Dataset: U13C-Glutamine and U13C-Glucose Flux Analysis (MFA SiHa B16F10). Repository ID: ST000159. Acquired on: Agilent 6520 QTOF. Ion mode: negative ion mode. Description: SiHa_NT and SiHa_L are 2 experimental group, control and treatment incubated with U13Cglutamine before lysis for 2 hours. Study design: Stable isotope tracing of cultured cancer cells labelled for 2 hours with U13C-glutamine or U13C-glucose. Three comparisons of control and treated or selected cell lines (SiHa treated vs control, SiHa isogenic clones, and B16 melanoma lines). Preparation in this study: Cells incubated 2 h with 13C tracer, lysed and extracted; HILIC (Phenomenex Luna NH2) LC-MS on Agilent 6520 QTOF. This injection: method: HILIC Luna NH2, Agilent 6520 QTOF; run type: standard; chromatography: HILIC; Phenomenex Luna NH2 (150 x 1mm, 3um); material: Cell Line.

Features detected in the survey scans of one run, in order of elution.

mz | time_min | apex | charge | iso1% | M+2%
418.073 | 33.43 | 7.7e2 | - | - | -
194.904 | 33.48 | 1.1e3 | - | - | -
334.142 | 33.48 | 9.6e2 | - | - | -
274.051 | 33.49 | 9.1e2 | - | - | -
253.022 | 33.53 | 1.3e3 | - | - | -
141.015 | 33.53 | 1.2e3 | - | - | -
329.092 | 33.53 | 8.7e2 | - | - | -
272.100 | 33.53 | 7.8e2 | - | - | -
209.065 | 33.54 | 1.0e3 | - | - | -
175.163 | 33.54 | 7.5e2 | - | - | -
177.041 | 33.56 | 1.7e3 | - | - | -
261.058 | 33.56 | 9.0e2 | - | - | -
326.027 | 33.58 | 1.3e3 | - | - | -
326.031 | 33.63 | 1.2e3 | - | - | -
212.078 | 33.64 | 1.1e3 | - | - | -
264.006 | 33.66 | 7.6e2 | - | - | -
473.841 | 33.68 | 1.0e3 | - | - | -
241.214 | 33.71 | 7.3e2 | - | - | -
249.028 | 33.74 | 1.7e3 | - | - | -
409.238 | 33.74 | 9.9e2 | - | - | -
209.935 | 33.74 | 7.8e2 | - | - | -
436.970 | 33.79 | 9.6e2 | - | - | -
393.290 | 33.79 | 7.7e2 | - | - | -
194.934 | 33.81 | 1.7e3 | - | - | -
287.913 | 33.81 | 8.9e2 | - | - | -
289.063 | 33.83 | 1.6e3 | - | - | -
361.187 | 33.84 | 8.2e2 | - | - | -
354.855 | 33.84 | 7.7e2 | - | - | -
1000.925 | 33.86 | 8.6e2 | - | - | -
261.130 | 33.86 | 7.4e2 | - | - | -
261.055 | 33.88 | 9.6e2 | - | - | -
196.904 | 33.88 | 7.6e2 | - | - | -
352.857 | 33.91 | 1.2e3 | - | - | -
253.020 | 33.91 | 1.1e3 | - | - | -
289.118 | 33.91 | 8.5e2 | - | - | -
249.033 | 33.94 | 1.7e3 | - | - | -
285.045 | 33.98 | 1.6e3 | - | - | -
409.241 | 33.99 | 1.1e3 | - | - | -
1030.008 | 33.99 | 7.7e2 | - | - | -
289.060 | 34.01 | 1.7e3 | - | - | -
338.897 | 34.01 | 1.1e3 | - | - | -
214.914 | 34.01 | 8.5e2 | - | - | -
234.923 | 34.03 | 1.2e3 | - | - | -
115.077 | 34.03 | 8.0e2 | - | - | -
334.146 | 34.03 | 7.9e2 | - | - | -
600.239 | 34.03 | 7.6e2 | - | - | -
318.887 | 34.06 | 7.4e2 | - | - | -
253.017 | 34.08 | 1.3e3 | - | - | -
334.140 | 34.11 | 7.5e2 | - | - | -
599.234 | 34.13 | 1.4e3 | - | - | -
277.119 | 34.13 | 7.8e2 | - | - | -
194.937 | 34.14 | 1.6e3 | - | - | -
276.097 | 34.14 | 7.3e2 | - | - | -
194.933 | 34.16 | 1.8e3 | - | - | -
274.881 | 34.16 | 8.3e2 | - | - | -
325.028 | 34.18 | 1.4e3 | - | - | -
370.866 | 34.18 | 8.9e2 | - | - | -
389.307 | 34.24 | 1.3e3 | - | - | -
312.905 | 34.24 | 9.9e2 | - | - | -
395.863 | 34.26 | 1.0e3 | - | - | -
286.102 | 34.26 | 7.8e2 | - | - | -
327.024 | 34.31 | 8.5e2 | - | - | -
334.144 | 34.34 | 1.1e3 | - | - | -
418.076 | 34.34 | 1.0e3 | - | - | -
345.091 | 34.34 | 7.7e2 | - | - | -
291.101 | 34.36 | 9.4e2 | - | - | -
407.157 | 34.36 | 8.7e2 | - | - | -
253.019 | 34.44 | 1.5e3 | - | - | -
465.161 | 34.46 | 1.6e3 | - | - | -
325.025 | 34.46 | 1.4e3 | - | - | -
310.901 | 34.46 | 1.4e3 | - | - | -
176.983 | 34.46 | 8.5e2 | - | - | -
261.056 | 34.48 | 8.5e2 | - | - | -
418.073 | 34.54 | 8.5e2 | - | - | -
285.045 | 34.56 | 1.4e3 | - | - | -
254.904 | 34.56 | 7.4e2 | - | - | -
261.058 | 34.58 | 8.1e2 | - | - | -
329.091 | 34.59 | 8.6e2 | - | - | -
367.243 | 34.61 | 1.2e3 | - | - | -
286.101 | 34.61 | 7.6e2 | - | - | -
599.235 | 34.74 | 1.0e3 | - | - | -
414.868 | 34.76 | 8.5e2 | 1 | 44 | -
261.060 | 34.81 | 7.4e2 | - | - | -
241.215 | 34.83 | 7.4e2 | - | - | -
414.875 | 34.84 | 1.0e3 | - | - | -
194.903 | 34.88 | 9.4e2 | - | - | -
198.951 | 34.89 | 7.8e2 | - | - | -
